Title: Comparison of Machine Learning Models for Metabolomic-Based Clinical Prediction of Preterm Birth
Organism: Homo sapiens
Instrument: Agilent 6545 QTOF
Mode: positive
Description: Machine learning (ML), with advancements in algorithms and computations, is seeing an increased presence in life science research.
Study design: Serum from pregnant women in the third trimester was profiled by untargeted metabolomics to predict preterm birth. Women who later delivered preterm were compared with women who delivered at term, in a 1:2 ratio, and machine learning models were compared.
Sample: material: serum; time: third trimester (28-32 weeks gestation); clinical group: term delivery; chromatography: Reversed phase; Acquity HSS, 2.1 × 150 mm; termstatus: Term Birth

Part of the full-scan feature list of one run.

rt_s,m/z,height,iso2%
483,261.145,4.5e2,-
484,223.130,5.1e2,-
484,274.272,4.4e2,-
485,353.192,1.1e3,-
485,261.109,6.8e2,-
485,332.182,5.0e2,-
485,289.140,1.3e3,-
485,321.145,5.2e2,-
486,128.951,1.6e3,-
486,209.153,3.8e2,-
486,307.187,1.2e3,-
486,178.122,1.0e3,-
487,84.959,1.8e3,-
487,349.161,5.2e2,-
487,142.976,1.6e3,-
487,311.182,5.0e2,-
488,425.213,6.4e2,-
488,347.217,4.1e2,-
489,265.104,1.0e3,-
489,147.030,9.7e2,-
489,156.578,5.4e2,-
489,271.129,4.0e2,-
489,233.114,1.2e3,-
490,369.224,1.9e3,-
490,286.274,1.1e3,-
491,337.161,4.5e2,-
491,158.153,3.9e2,-
491,307.150,5.5e2,-
491,351.176,4.0e2,-
491,273.145,3.9e2,-
492,379.207,6.1e2,-
492,450.320,5.7e2,-
492,257.070,5.3e2,-
492,224.095,4.6e2,-
492,302.304,1.9e3,-
492,472.301,1.2e3,-
492,285.065,7.1e2,-
492,414.299,7.0e2,-
492,179.143,6.8e2,-
492,432.309,5.2e2,-
492,608.372,5.6e2,-
493,630.385,3.8e2,-
493,219.135,5.6e2,-
493,299.145,2.4e3,-
494,309.130,5.3e2,-
494,255.099,6.8e2,-
494,240.120,1.2e3,-
494,275.122,5.0e2,-
494,291.156,4.1e2,-
495,233.150,1.3e3,-
495,176.142,1.0e3,-
495,253.140,7.8e2,-
495,160.957,7.0e2,-
495,248.162,5.9e2,-
495,586.359,5.4e2,-
495,213.148,5.4e2,-
495,305.171,4.9e2,-
495,271.187,3.9e2,-
495,425.134,8.5e2,-
495,155.570,4.8e2,-
496,387.179,7.1e2,-
496,404.205,5.6e2,-
496,101.949,1.8e3,-
496,325.161,5.0e2,-
496,343.207,3.9e2,-
496,207.135,1.2e3,-
496,258.279,5.6e2,-
496,405.188,4.4e2,-
497,564.347,7.6e2,-
497,542.333,7.0e2,-
497,189.090,4.8e2,-
497,291.205,4.2e2,-
498,335.182,1.2e3,-
498,259.130,1.1e3,-
498,191.599,6.1e2,-
498,359.182,5.2e2,-
498,262.178,4.6e2,-
498,171.086,4.4e2,-
498,264.192,4.2e2,-
498,285.205,1.3e3,-
498,303.215,9.1e2,-
498,542.835,5.6e2,-
498,347.180,4.1e2,-
499,295.151,6.0e2,-
499,184.003,4.7e2,-
499,341.168,4.0e2,-
500,105.561,5.1e2,-
500,194.151,3.8e2,-
500,520.320,7.4e2,-
500,126.075,7.6e2,-
500,637.410,5.9e2,-
500,220.166,4.3e2,-
500,251.088,4.0e2,-
501,393.187,7.2e2,-
501,309.129,4.6e2,-
501,167.013,4.1e2,-
501,498.307,6.8e2,-
501,309.166,5.6e2,-
502,279.192,4.1e2,-
502,235.131,4.0e2,-
502,195.582,3.8e2,-
503,311.145,1.8e3,-
503,255.156,1.7e3,-
503,281.171,5.6e2,-
503,351.214,4.9e2,-
503,204.090,8.9e2,-
503,251.162,7.0e2,-
503,476.294,6.1e2,-
504,450.320,1.9e3,-
504,333.166,1.4e3,-
504,341.119,1.3e3,-
504,593.385,9.0e2,-
504,261.144,4.4e2,-
504,432.309,4.3e2,-
504,244.637,4.0e2,-
504,472.302,1.7e3,-
504,137.523,8.8e2,-
504,114.502,6.7e2,-
504,181.038,5.9e2,-
505,269.172,2.6e3,-
505,531.219,9.5e2,-
505,172.052,8.8e2,-
505,242.069,8.4e2,-
505,324.038,7.2e2,-
505,414.298,6.6e2,-
505,340.023,4.0e2,-
505,275.161,9.1e2,-
505,93.989,7.0e2,-
505,121.029,4.5e2,-
505,307.048,2.0e3,-
506,299.182,2.0e3,-
506,549.359,1.2e3,-
506,251.127,8.9e2,-
506,407.202,5.1e2,-
506,454.281,4.7e2,-
506,275.088,4.4e2,-
507,349.160,4.7e2,-
508,437.192,7.1e2,-
509,505.333,1.7e3,-
509,439.228,7.9e2,-
510,319.151,5.0e2,-
510,461.307,1.9e3,-
510,295.187,4.0e2,-
510,337.161,5.8e2,-
511,153.128,6.2e2,-
511,445.198,6.4e2,-
511,317.135,3.9e2,-
511,363.177,2.2e3,-
511,339.177,2.0e3,-
511,171.138,5.5e2,-
511,213.597,4.5e2,-
511,193.120,4.5e2,-
512,331.150,1.2e3,-
512,231.135,8.2e2,-
512,317.171,4.1e2,-
512,253.119,3.9e2,-
512,213.096,1.8e3,-
512,335.218,4.6e2,-
513,209.153,1.5e3,-
513,306.203,9.9e2,-
513,425.184,6.0e2,-
513,112.956,4.8e2,-
513,284.221,4.8e2,-
513,110.008,3.9e2,-
513,233.609,1.2e3,-
513,122.096,1.2e3,-
513,121.088,1.0e3,-
513,269.208,5.0e2,-
513,297.176,4.9e2,-
514,303.155,4.1e2,-
515,418.284,4.0e2,-
515,637.398,3.8e2,-
515,615.380,4.3e2,-
515,186.185,1.9e3,-
516,321.166,1.1e3,-
516,315.155,4.0e2,-
516,417.281,1.7e3,-
516,207.135,9.0e2,-
516,305.171,4.1e2,-
517,335.181,5.0e2,-
517,395.202,9.9e2,-
517,308.125,4.5e2,-
517,323.145,4.4e2,-
517,347.182,2.6e3,-
517,195.583,1.0e3,-
517,355.148,4.3e2,-
517,307.186,3.8e2,-
518,277.140,9.0e2,-
518,237.146,4.8e2,-
519,252.122,1.3e3,-
519,350.986,2.3e3,-
519,261.145,7.9e2,-
519,313.124,5.4e2,-
519,469.286,4.2e2,-
519,348.989,2.7e3,-
519,251.163,1.1e3,-
519,317.135,1.1e3,-
519,329.004,6.0e2,-
520,273.145,2.7e3,-
520,327.007,5.9e2,-
